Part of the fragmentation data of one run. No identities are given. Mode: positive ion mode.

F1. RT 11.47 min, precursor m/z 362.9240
90.9754 (150); 105.0334 (999); 105.0819 (47); 106.0353 (198); 163.0754 (277);
214.0985 (34); 294.1948 (54); 306.1110 (53)

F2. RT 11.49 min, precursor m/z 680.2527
226.9496 (22); 337.1029 (323); 338.1062 (66); 365.1346 (999); 366.1375 (175)

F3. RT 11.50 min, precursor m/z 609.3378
90.9765 (76); 164.9275 (63); 200.9552 (70); 226.9494 (170); 272.9641 (83);
282.2791 (122); 304.9972 (64); 337.1031 (95); 607.5169 (217); 609.3355 (999)

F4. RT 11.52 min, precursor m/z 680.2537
226.9521 (24); 337.1019 (500); 338.1070 (71); 365.1349 (999); 366.1377 (180);
554.3684 (24); 678.5538 (22)

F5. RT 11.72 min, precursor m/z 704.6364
226.9561 (340); 233.1745 (61); 311.2557 (75); 311.2921 (420); 312.3007 (155);
313.2762 (61); 337.1057 (99); 349.2926 (61); 365.1363 (999); 366.1400 (129)

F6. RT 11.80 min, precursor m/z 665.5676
226.9466 (121); 226.9818 (91); 311.2924 (82); 327.2205 (75); 365.1428 (89);
409.2653 (96); 496.3282 (174); 613.4213 (82); 663.5269 (84); 665.5692 (999)

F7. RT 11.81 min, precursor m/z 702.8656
158.9669 (97); 163.0733 (111); 189.1589 (95); 224.9869 (96); 226.9520 (417);
311.2917 (999); 312.3010 (194); 362.9261 (128); 365.1346 (516); 395.4161 (96)

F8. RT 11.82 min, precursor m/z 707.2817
226.9504 (121); 311.2897 (303); 312.3008 (65); 337.1065 (62); 365.1334 (999);
366.1425 (270); 367.1449 (49); 397.3872 (52); 411.3580 (52); 505.3327 (44)

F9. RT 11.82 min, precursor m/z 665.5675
219.1359 (117); 226.9514 (402); 299.3054 (99); 313.2975 (101); 362.9290 (102);
365.1418 (186); 374.3593 (103); 466.2893 (109); 532.0150 (110); 665.5726 (999)

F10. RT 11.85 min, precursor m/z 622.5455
95.0857 (231); 158.9692 (283); 184.8878 (239); 209.1134 (733); 226.9549 (213);
337.1020 (289); 365.1332 (241); 496.3379 (204); 619.5032 (366); 622.5447 (999)

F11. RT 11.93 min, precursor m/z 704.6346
167.0067 (54); 200.9514 (59); 226.9514 (371); 291.2250 (68); 311.2923 (242);
313.3055 (62); 365.1346 (999); 366.1382 (175); 411.3560 (60); 704.6410 (53)

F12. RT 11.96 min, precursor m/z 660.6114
158.9597 (97); 209.1521 (93); 216.9222 (97); 226.9469 (105); 227.9482 (134);
311.2917 (999); 312.3004 (191); 353.3484 (91); 496.8226 (102); 658.5757 (91)

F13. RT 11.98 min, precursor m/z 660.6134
149.0203 (69); 218.9162 (80); 226.9519 (106); 286.0692 (81); 311.2928 (999);
312.2986 (330); 355.3111 (76); 365.1328 (150); 377.2759 (109); 421.9376 (70)

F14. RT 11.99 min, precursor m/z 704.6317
107.9676 (62); 158.9608 (138); 226.9496 (735); 298.9676 (70); 311.2932 (341);
312.2988 (72); 365.1335 (999); 366.1386 (200); 429.7916 (67); 516.8397 (68)

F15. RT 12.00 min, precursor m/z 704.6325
226.9498 (272); 227.9527 (61); 309.1876 (54); 311.2923 (482); 312.2917 (90);
362.9221 (115); 365.1350 (999); 366.1410 (87); 563.3757 (54); 608.7457 (58)

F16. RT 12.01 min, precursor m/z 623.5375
121.1087 (120); 183.0682 (106); 216.9269 (120); 226.9507 (94); 331.2979 (88);
366.1385 (78); 409.2639 (125); 447.3048 (74); 525.3682 (121); 621.5428 (999)

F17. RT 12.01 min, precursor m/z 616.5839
80.9531 (109); 189.1586 (82); 256.0214 (83); 271.2352 (137); 311.2922 (999);
312.2918 (268); 320.1403 (82); 337.0963 (95); 358.8936 (77); 437.2971 (77)

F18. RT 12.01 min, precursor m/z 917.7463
216.9323 (360); 226.9525 (629); 331.2175 (394); 366.2464 (415); 483.3495 (460);
521.3938 (401); 782.5709 (377); 914.7649 (401); 915.7521 (674); 917.7366 (999)

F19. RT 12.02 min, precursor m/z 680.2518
245.2188 (28); 262.2454 (26); 337.1024 (527); 338.1044 (95); 365.1328 (999);
366.1391 (262); 367.1407 (56); 554.3688 (24); 664.6105 (39); 665.6289 (25)

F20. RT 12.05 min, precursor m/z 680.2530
216.9192 (21); 298.2763 (24); 337.1035 (328); 338.1067 (131); 365.1340 (999);
366.1357 (221); 367.1353 (26); 664.6268 (25)

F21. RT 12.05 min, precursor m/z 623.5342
81.0713 (72); 209.1131 (69); 216.9224 (111); 226.9458 (122); 249.0331 (54);
284.0222 (60); 311.2312 (100); 551.3547 (64); 621.5401 (999); 621.6322 (59)

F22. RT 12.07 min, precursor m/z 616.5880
123.1134 (140); 133.0887 (84); 195.0974 (86); 216.9215 (177); 227.2040 (80);
265.1776 (106); 283.2560 (80); 311.2917 (999); 312.2957 (190); 495.3181 (118)

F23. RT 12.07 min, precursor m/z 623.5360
158.9633 (103); 206.0376 (102); 216.9229 (162); 226.9538 (126); 250.8922 (80);
292.9457 (80); 312.2336 (98); 555.1688 (106); 621.5443 (999); 623.5394 (251)

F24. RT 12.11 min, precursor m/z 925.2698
299.0611 (225); 355.0674 (420); 357.0648 (239); 359.0276 (230); 371.1004 (787);
429.0893 (368); 430.0857 (225); 445.1173 (361); 922.0121 (999); 923.0172 (415)

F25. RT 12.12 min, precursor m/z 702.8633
87.0480 (97); 226.9486 (440); 227.9525 (90); 287.2316 (103); 296.9957 (91);
311.2941 (999); 312.3016 (162); 317.8680 (106); 365.1349 (611); 369.3451 (117)

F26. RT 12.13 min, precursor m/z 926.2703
299.0575 (278); 355.0681 (862); 356.0684 (444); 359.0264 (494); 371.1018 (999);
372.0959 (322); 373.0914 (280); 429.0867 (322); 922.0151 (566); 923.0176 (398)

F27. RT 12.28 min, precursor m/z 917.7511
134.1148 (319); 149.0985 (417); 205.1929 (359); 226.9507 (460); 264.1789 (355);
365.1346 (379); 371.2497 (292); 389.2456 (362); 915.7277 (285); 917.7475 (999)

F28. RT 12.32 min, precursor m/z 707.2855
158.9651 (56); 226.9483 (107); 298.9652 (64); 311.2940 (66); 337.1078 (63);
365.1342 (999); 366.1380 (168); 583.4332 (58); 704.6035 (90); 705.6165 (80)

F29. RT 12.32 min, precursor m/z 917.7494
167.0998 (368); 226.9545 (657); 420.3126 (340); 457.3146 (281); 782.5535 (317);
790.0156 (286); 911.6480 (348); 915.7075 (355); 915.7524 (368); 917.7449 (999)

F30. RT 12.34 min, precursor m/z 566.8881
90.9789 (143); 133.0888 (70); 147.0230 (93); 158.9620 (256); 226.9505 (999);
281.7207 (73); 282.2750 (158); 295.1486 (76); 295.8853 (80); 302.9573 (65)

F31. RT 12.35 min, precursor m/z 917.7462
159.1366 (589); 195.8038 (450); 226.9505 (889); 253.1676 (387); 349.2830 (411);
430.9192 (486); 576.4734 (474); 914.7369 (470); 915.7226 (814); 917.7482 (999)

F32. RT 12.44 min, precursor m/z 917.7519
99.0811 (272); 133.1007 (248); 144.1122 (422); 167.0644 (472); 233.1686 (324);
362.9288 (327); 559.8551 (270); 612.4105 (346); 915.7376 (651); 917.7477 (999)

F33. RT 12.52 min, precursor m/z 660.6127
117.0883 (148); 135.1044 (103); 226.9588 (214); 311.2905 (999); 312.2994 (287);
319.2252 (109); 420.8871 (107); 583.3991 (107); 658.4677 (102); 660.6048 (101)

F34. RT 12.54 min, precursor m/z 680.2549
159.1375 (23); 200.9510 (29); 226.9530 (33); 264.2760 (28); 280.2617 (41);
337.1043 (378); 338.1069 (44); 339.1113 (49); 365.1349 (999); 366.1392 (171)

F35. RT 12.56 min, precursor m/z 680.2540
175.1349 (28); 337.1028 (604); 338.1032 (85); 351.2232 (24); 365.1336 (999);
365.3611 (23); 366.1397 (245); 367.1425 (33); 467.3199 (25); 496.3298 (26)

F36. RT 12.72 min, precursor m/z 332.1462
104.9816 (52); 105.0356 (298); 106.0387 (53); 149.0595 (999); 150.0632 (169);
153.0000 (48); 213.1102 (47); 241.2687 (43)

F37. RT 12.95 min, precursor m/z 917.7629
164.9086 (353); 217.1940 (407); 235.1601 (357); 272.2047 (353); 298.9506 (371);
613.4190 (368); 854.5743 (410); 914.7472 (510); 915.7404 (999); 917.7698 (692)

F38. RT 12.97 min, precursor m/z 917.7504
215.1427 (218); 337.1019 (257); 349.2713 (186); 362.9337 (224); 496.8244 (196);
542.9307 (243); 679.4510 (241); 914.6648 (216); 915.7474 (999); 917.7500 (700)

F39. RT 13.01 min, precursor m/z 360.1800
90.9749 (61); 92.0573 (55); 105.0339 (999); 105.0599 (41); 106.0353 (115);
158.9597 (35); 163.0737 (846); 164.0787 (73); 189.1274 (42); 234.1849 (39)

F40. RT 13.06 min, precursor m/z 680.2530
226.9507 (44); 243.1021 (30); 337.1017 (455); 338.1056 (120); 339.1103 (25);
365.1345 (999); 366.1369 (210); 367.1414 (51)

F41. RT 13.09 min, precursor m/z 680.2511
243.0956 (23); 337.1015 (485); 338.1079 (89); 339.1048 (39); 365.1339 (999);
366.1384 (247); 367.1451 (28); 368.1533 (22); 670.9460 (24)

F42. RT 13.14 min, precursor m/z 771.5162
97.1094 (80); 146.9812 (107); 184.0735 (290); 195.0011 (999); 226.9508 (378);
410.8239 (82); 431.9155 (81); 577.5132 (112); 599.4899 (98); 771.5261 (258)

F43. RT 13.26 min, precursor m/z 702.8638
158.9633 (247); 184.0713 (66); 226.9503 (999); 227.9503 (55); 294.9339 (71);
337.0977 (85); 339.2874 (129); 362.9200 (217); 365.1334 (131); 430.9104 (258)

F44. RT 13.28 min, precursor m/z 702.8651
158.9615 (98); 184.0752 (205); 226.9495 (999); 227.0566 (54); 228.9531 (65);
294.9356 (166); 339.2851 (157); 362.9286 (142); 365.1342 (195); 430.9042 (75)

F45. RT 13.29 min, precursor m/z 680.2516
226.9519 (46); 337.1044 (552); 338.1086 (150); 339.1107 (28); 365.1351 (999);
366.1374 (310); 367.1364 (50)

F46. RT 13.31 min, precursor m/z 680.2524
337.1034 (582); 338.1067 (65); 339.1108 (40); 365.1357 (999); 366.1359 (289);
367.1529 (30); 368.1419 (28)

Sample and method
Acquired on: maXis
Study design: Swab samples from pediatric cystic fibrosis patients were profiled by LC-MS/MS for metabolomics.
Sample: method: maXis LC-MS/MS; run type: pooled QC
Data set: Pediatric CF samples
Accession: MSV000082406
